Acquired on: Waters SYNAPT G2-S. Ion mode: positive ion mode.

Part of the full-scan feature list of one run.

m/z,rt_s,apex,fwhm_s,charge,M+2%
621.322,1238,2.1e2,5,-,-
270.276,1239,2.7e2,3,-,-
313.208,1239,3.0e2,1,-,-
269.096,1240,3.2e2,2,-,-
333.331,1240,3.4e2,4,-,-
312.361,1240,2.4e2,6,-,-
324.323,1242,2.1e2,6,-,-
163.074,1243,2.2e2,4,-,-
597.075,1243,4.7e2,4,1,-
427.387,1243,2.4e2,7,-,-
360.357,1243,2.4e2,5,-,-
230.244,1243,2.2e2,1,-,-
171.148,1244,4.4e2,2,-,-
597.084,1244,2.5e2,2,-,-
577.096,1245,2.1e2,1,-,-
593.333,1245,3.2e2,1,-,-
595.312,1245,2.2e2,2,-,-
441.290,1245,2.7e2,1,-,-
526.387,1245,2.4e2,2,-,-
124.086,1245,2.3e2,2,-,-
395.201,1245,2.2e2,2,-,-
577.103,1246,2.2e2,2,-,-
621.329,1246,2.2e2,3,-,-
399.246,1246,2.1e2,2,-,-
551.388,1246,2.6e2,2,-,-
621.320,1247,2.2e2,5,-,-
149.022,1247,3.4e2,4,-,-
269.095,1248,3.0e2,1,-,-
529.376,1248,2.6e2,3,-,-
327.249,1248,2.2e2,5,-,-
604.320,1248,2.4e2,6,-,-
593.331,1248,4.0e2,5,-,-
269.098,1248,2.8e2,2,-,-
133.929,1249,3.3e2,1,-,-
313.211,1249,3.1e2,2,-,-
338.337,1249,2.1e2,1,-,-
526.384,1249,3.3e2,1,-,-
141.982,1249,3.3e2,2,-,-
593.128,1250,2.8e2,5,-,-
542.559,1250,2.7e2,1,1,-
399.248,1250,2.2e2,2,-,-
611.344,1251,2.2e2,1,-,-
312.358,1251,2.1e2,8,-,-
527.396,1251,3.3e2,1,-,-
595.311,1251,2.2e2,1,-,-
327.253,1252,2.2e2,3,-,-
635.480,1252,2.6e2,3,-,-
100.956,1253,5.3e2,1,-,-
611.345,1253,2.7e2,2,-,-
282.277,1253,3.0e2,2,-,-
95.084,1253,2.3e2,1,-,-
163.073,1253,2.2e2,5,-,-
593.324,1253,2.2e2,1,1,-
570.462,1253,2.2e2,5,-,-
360.359,1253,2.3e2,6,-,-
315.171,1254,3.5e2,2,-,-
297.236,1254,3.3e2,4,-,-
441.293,1254,3.6e2,1,-,-
454.819,1254,3.4e2,1,-,-
310.202,1254,2.9e2,4,-,-
327.074,1254,3.1e2,2,-,-
279.090,1254,2.9e2,4,-,-
550.619,1254,4.1e2,4,-,-
604.320,1254,2.5e2,7,-,-
413.262,1255,2.6e2,3,-,-
611.341,1255,2.5e2,5,-,-
593.124,1257,4.2e2,2,-,-
365.131,1257,2.4e2,4,-,-
360.359,1257,2.7e2,2,-,-
542.559,1257,2.8e2,2,-,-
441.326,1258,3.0e2,1,-,-
354.189,1258,2.1e2,2,-,-
550.625,1258,3.0e2,5,-,-
327.248,1258,2.7e2,9,-,-
621.329,1258,2.3e2,2,-,-
133.929,1258,3.3e2,2,-,-
124.086,1259,3.0e2,3,-,-
297.236,1259,4.3e2,7,-,-
279.088,1259,3.8e2,5,-,-
593.331,1259,3.6e2,7,-,-
279.092,1259,3.5e2,5,-,-
666.596,1259,2.1e2,1,-,-
523.594,1259,5.2e2,3,-,-
365.133,1259,2.4e2,2,-,-
457.264,1259,2.3e2,3,-,-
335.121,1260,2.7e2,4,-,-
481.200,1260,2.8e2,2,-,-
171.146,1260,3.3e2,4,-,-
269.097,1261,5.3e2,2,-,-
430.387,1261,3.8e2,2,-,-
595.365,1261,2.6e2,1,-,-
413.260,1261,2.2e2,3,-,-
327.249,1262,3.0e2,6,-,-
295.202,1262,2.7e2,2,-,-
135.925,1262,2.3e2,5,-,-
549.409,1262,2.1e2,3,-,-
681.568,1262,2.9e2,1,1,-
141.982,1262,2.9e2,3,-,-
604.317,1262,2.2e2,2,-,-
297.239,1263,3.8e2,2,-,-
776.559,1263,2.7e2,5,-,-
593.330,1263,4.1e2,1,-,-
425.208,1263,3.6e2,2,-,-
639.387,1263,2.3e2,3,-,-
423.325,1263,2.5e2,2,-,-
163.072,1263,2.4e2,1,-,-
399.247,1263,2.1e2,4,-,-
333.330,1264,3.2e2,2,-,-
595.365,1264,2.2e2,1,-,-
732.532,1264,3.0e2,1,-,-
523.598,1264,3.2e2,2,-,-
527.382,1264,2.9e2,3,-,-
573.853,1264,2.7e2,2,2,-
617.372,1264,2.2e2,3,-,-
283.259,1264,2.3e2,3,-,-
228.230,1265,5.0e2,4,-,-
423.319,1265,4.7e2,4,1,-
732.536,1265,3.3e2,3,-,-
482.194,1265,3.1e2,4,-,-
441.289,1265,3.3e2,2,-,-
551.844,1265,2.6e2,7,-,-
732.544,1265,2.4e2,3,-,-
666.592,1265,2.2e2,3,-,-
151.095,1265,2.1e2,2,-,-
149.022,1265,3.6e2,6,-,-
282.273,1266,2.7e2,1,-,-
573.350,1266,2.7e2,3,-,-
733.542,1266,2.5e2,2,-,-
199.178,1266,2.2e2,2,-,-
551.338,1266,3.2e2,1,-,-
584.480,1266,2.7e2,6,-,-
595.366,1266,2.5e2,5,-,-
523.593,1266,4.8e2,4,-,-
360.357,1266,2.7e2,9,-,-
397.373,1266,3.4e2,2,-,-
314.219,1267,2.4e2,2,-,-
423.322,1267,4.7e2,6,-,-
463.313,1267,2.6e2,4,-,-
327.252,1267,2.1e2,4,-,-
603.321,1268,2.2e2,4,-,-
341.087,1268,2.2e2,4,-,-
688.507,1268,3.6e2,4,1,-
681.569,1268,2.4e2,6,-,-
593.126,1268,2.3e2,10,-,-
529.324,1268,2.3e2,4,-,-
621.324,1268,2.1e2,12,-,-
430.386,1268,2.3e2,6,-,-
141.982,1270,3.8e2,3,-,-
457.270,1270,2.2e2,3,-,-
505.381,1271,2.7e2,1,-,-
170.094,1271,2.4e2,1,-,-
314.217,1271,3.2e2,4,-,-
327.250,1271,3.4e2,3,-,-
327.072,1272,3.8e2,1,-,-
625.359,1272,2.3e2,8,-,-
576.097,1272,4.1e2,1,-,-
550.618,1272,3.3e2,1,-,-
551.836,1272,2.6e2,2,-,-
279.090,1272,4.4e2,1,-,-
279.095,1273,3.2e2,3,-,-
601.462,1273,3.7e2,2,-,-
386.394,1273,2.6e2,3,-,-
325.204,1273,2.1e2,1,-,-
529.323,1273,2.2e2,3,-,-
550.624,1273,3.3e2,1,-,-
135.925,1273,2.2e2,4,-,-
603.313,1274,3.5e2,2,-,-
283.259,1274,3.2e2,2,-,-
593.329,1274,2.9e2,4,-,-
124.087,1275,3.2e2,3,-,-
488.386,1275,2.2e2,4,-,-
304.296,1275,2.1e2,1,-,-
99.512,1275,2.4e2,3,-,-
399.246,1275,2.3e2,2,-,-
644.488,1275,2.1e2,3,-,-
604.320,1275,2.4e2,3,-,-
952.564,1275,2.3e2,1,-,-
441.295,1276,3.4e2,1,-,-
611.339,1276,2.9e2,2,-,-
312.359,1277,2.2e2,3,-,-
513.408,1277,2.9e2,2,-,-
523.598,1278,3.7e2,1,-,-
548.419,1278,2.5e2,1,-,-
598.412,1278,2.2e2,2,-,-
227.197,1278,2.2e2,3,-,-
513.414,1278,4.3e2,3,-,-
365.264,1278,2.9e2,1,-,-
523.592,1278,4.1e2,2,-,-
621.328,1279,2.4e2,5,-,-
283.261,1279,3.5e2,3,-,-
603.316,1279,3.3e2,5,-,-
610.567,1279,2.3e2,3,-,-
309.199,1279,2.1e2,3,-,-
279.090,1279,5.2e2,3,-,-
576.097,1279,2.2e2,3,-,-
419.311,1280,2.5e2,5,-,-
327.073,1280,2.9e2,3,-,-
820.491,1280,2.8e2,2,-,-
313.211,1280,4.5e2,2,-,-
124.086,1280,4.1e2,2,-,-
324.321,1280,2.8e2,1,-,-
408.329,1280,2.2e2,6,-,-
451.357,1281,5.3e2,3,1,-
89.059,1281,3.4e2,5,-,-
133.084,1281,3.2e2,5,-,-
576.092,1281,2.4e2,3,-,-
388.390,1281,2.1e2,2,-,-
385.287,1282,3.0e2,1,-,-
678.236,1282,2.4e2,3,-,-
678.245,1282,4.6e2,4,-,-
357.235,1282,2.7e2,3,-,-
135.925,1282,2.6e2,4,-,-
598.484,1282,2.3e2,4,-,-
118.063,1282,2.2e2,3,-,-
327.250,1282,4.1e2,3,-,-
195.120,1282,3.3e2,4,-,-
666.597,1282,2.2e2,7,-,-
107.069,1282,2.3e2,5,-,-
708.554,1284,2.1e2,5,-,-
593.338,1284,2.2e2,5,-,-
635.481,1285,2.2e2,3,-,-
548.414,1285,2.4e2,4,-,-
610.571,1285,3.1e2,7,-,-
385.288,1285,2.9e2,4,-,-
413.260,1285,2.5e2,6,-,-
419.311,1285,2.2e2,2,-,-
279.090,1286,4.7e2,2,-,-
217.104,1286,2.4e2,2,-,-
625.355,1287,3.2e2,1,-,-
688.414,1287,2.8e2,3,-,-
327.246,1287,2.4e2,3,-,-
593.330,1287,2.3e2,2,-,-
776.464,1287,2.1e2,3,-,-
688.406,1287,2.8e2,4,-,-
170.094,1288,2.1e2,1,-,-
603.316,1288,2.8e2,9,-,-
548.924,1288,2.6e2,1,-,-
360.358,1288,2.3e2,5,-,-
124.086,1288,2.7e2,4,-,-
457.329,1288,2.3e2,4,-,-
732.436,1289,2.8e2,4,-,-
576.094,1289,2.1e2,1,-,-
554.453,1289,3.1e2,1,-,-
327.250,1289,4.4e2,2,-,-
285.294,1289,2.2e2,3,-,-
600.361,1289,2.1e2,3,-,-
548.419,1290,3.2e2,3,-,-
611.575,1290,2.6e2,2,-,-
341.263,1290,2.7e2,1,-,-
325.209,1290,3.3e2,3,-,-
124.087,1291,2.2e2,3,-,-
611.340,1291,4.1e2,1,-,-
548.414,1291,2.2e2,1,-,-
644.387,1292,2.6e2,6,-,-
149.058,1292,2.1e2,1,-,-
355.279,1292,3.1e2,3,-,-
575.095,1292,4.8e2,4,-,-
610.567,1292,3.8e2,6,1,-
419.277,1292,2.9e2,2,-,-
327.074,1292,2.8e2,4,-,-
213.034,1293,4.5e2,2,-,-
242.068,1293,2.8e2,5,-,-
141.982,1293,2.9e2,1,-,-
184.032,1294,4.0e2,3,-,-
143.958,1294,2.1e2,1,-,-
441.290,1294,3.3e2,2,-,-
625.357,1294,3.0e2,2,-,-
197.040,1294,2.7e2,3,-,-
226.043,1294,2.7e2,2,-,-
461.359,1294,2.4e2,2,-,-
124.085,1294,2.9e2,2,-,-
98.961,1295,3.9e2,2,-,-
225.035,1295,4.3e2,2,-,-
707.583,1295,2.3e2,4,-,-
152.061,1296,2.4e2,4,-,-
540.408,1296,2.4e2,3,-,-
312.356,1296,2.3e2,4,-,-
488.386,1296,3.7e2,4,-,-
227.197,1296,2.3e2,3,-,-
651.563,1299,2.3e2,4,-,-
300.287,1299,4.0e2,6,-,-
133.085,1299,2.4e2,7,-,-
313.211,1299,2.4e2,4,-,-
133.062,1299,2.9e2,8,-,-
592.115,1300,3.0e2,6,-,-
552.624,1300,3.5e2,2,-,-
284.292,1300,3.2e2,6,-,-
548.918,1300,3.4e2,2,-,-
395.203,1300,3.0e2,5,-,-
540.408,1300,2.6e2,3,-,-
599.615,1300,2.1e2,5,-,-
548.419,1301,4.2e2,2,-,-
411.316,1301,3.0e2,2,-,-
603.319,1302,3.0e2,4,-,-
99.512,1302,2.9e2,4,-,-
667.564,1302,2.4e2,3,-,-
377.321,1302,2.2e2,6,-,-
354.281,1302,2.2e2,2,-,-
575.094,1302,4.3e2,2,-,-
363.304,1302,3.7e2,2,-,-
413.282,1302,3.7e2,5,-,-
548.924,1302,2.8e2,1,-,-
708.556,1302,2.5e2,3,-,-
149.022,1303,3.9e2,1,-,-
507.244,1303,3.5e2,1,-,-
419.311,1303,2.9e2,3,-,-
548.415,1303,2.6e2,1,-,-
441.292,1303,5.2e2,3,-,-
600.626,1303,2.2e2,5,-,-
360.359,1304,3.2e2,2,-,-
171.147,1304,4.5e2,3,-,-
523.595,1304,4.0e2,2,-,-
457.263,1304,2.8e2,2,-,-
722.546,1305,3.5e2,1,-,-
135.926,1305,2.5e2,6,-,-
652.562,1305,3.2e2,2,-,-
273.221,1305,2.3e2,2,-,-
522.592,1305,4.1e2,5,-,-
149.022,1305,4.1e2,2,-,-
281.048,1305,2.2e2,3,-,-
600.622,1305,2.9e2,1,-,-
549.412,1305,2.8e2,5,-,-
507.250,1305,2.2e2,2,-,-
666.583,1305,2.1e2,3,-,-
458.393,1305,2.1e2,3,-,-
645.460,1306,4.2e2,3,-,-
539.905,1306,3.6e2,2,-,-
124.086,1306,3.4e2,6,-,-
254.209,1306,3.5e2,3,-,-
249.180,1306,3.0e2,1,-,-
600.632,1306,2.9e2,1,-,-
227.198,1306,2.5e2,6,-,-
336.247,1306,3.1e2,3,-,-
132.100,1306,4.3e2,3,-,-
272.218,1306,4.0e2,2,-,-
548.412,1306,3.8e2,2,2,-
413.261,1306,2.9e2,4,-,-
652.556,1307,2.8e2,3,-,-
668.554,1307,4.1e2,1,-,-
722.535,1307,2.8e2,2,-,-
575.087,1307,2.4e2,1,-,-
441.290,1307,5.0e2,1,-,-
133.929,1307,3.4e2,7,-,-
419.311,1307,3.1e2,3,-,-
635.479,1307,2.3e2,2,-,-
625.352,1307,2.8e2,3,-,-
249.182,1307,2.3e2,2,-,-
514.369,1307,2.2e2,2,-,-
668.560,1307,2.2e2,3,-,-
355.280,1308,3.6e2,4,-,-
191.105,1308,2.8e2,2,-,-
135.116,1308,2.4e2,2,-,-
333.328,1308,2.3e2,4,-,-
667.598,1308,2.1e2,2,-,-
161.094,1308,2.6e2,4,-,-
425.406,1309,4.1e2,2,-,-
410.467,1309,2.3e2,3,-,-
625.357,1309,3.3e2,7,-,-
325.208,1309,3.1e2,1,-,-
667.590,1309,2.1e2,3,-,-
203.104,1310,2.8e2,6,-,-
600.627,1310,3.0e2,3,-,-
129.053,1310,2.6e2,2,-,-
411.310,1310,4.5e2,4,-,-
467.532,1310,3.6e2,4,-,-
592.121,1310,3.6e2,6,-,-
100.956,1310,3.1e2,5,-,-
333.333,1312,2.8e2,4,-,-
310.307,1312,2.7e2,4,-,-
548.418,1314,4.3e2,7,1,-
251.046,1314,2.1e2,5,-,-
457.269,1314,2.1e2,1,-,-
601.426,1314,2.2e2,2,-,-
575.093,1315,3.5e2,2,-,-
170.094,1315,2.1e2,3,-,-
840.139,1315,2.9e2,3,-,-
312.255,1315,2.4e2,4,-,-
383.320,1315,2.3e2,6,-,-
279.090,1315,3.9e2,8,-,-
625.349,1315,3.1e2,2,-,-
411.311,1315,2.5e2,3,-,-
256.260,1315,2.4e2,2,-,-
187.125,1315,2.1e2,2,-,-
548.919,1316,3.6e2,3,-,-
522.590,1316,4.0e2,9,-,-
410.308,1316,4.0e2,3,-,-
584.606,1316,3.1e2,1,1,-
217.104,1316,2.6e2,2,-,-
722.544,1316,2.6e2,2,-,-
355.278,1316,4.1e2,4,-,-
124.087,1316,3.6e2,2,-,-
469.325,1316,2.4e2,1,-,-
651.563,1317,2.7e2,4,-,-
194.116,1317,2.3e2,3,-,-
693.566,1317,4.0e2,5,-,-
151.095,1317,2.6e2,7,-,-
606.462,1317,2.3e2,2,-,-
490.379,1317,4.0e2,1,-,-
311.159,1317,3.9e2,2,-,-
635.482,1317,3.4e2,3,-,-
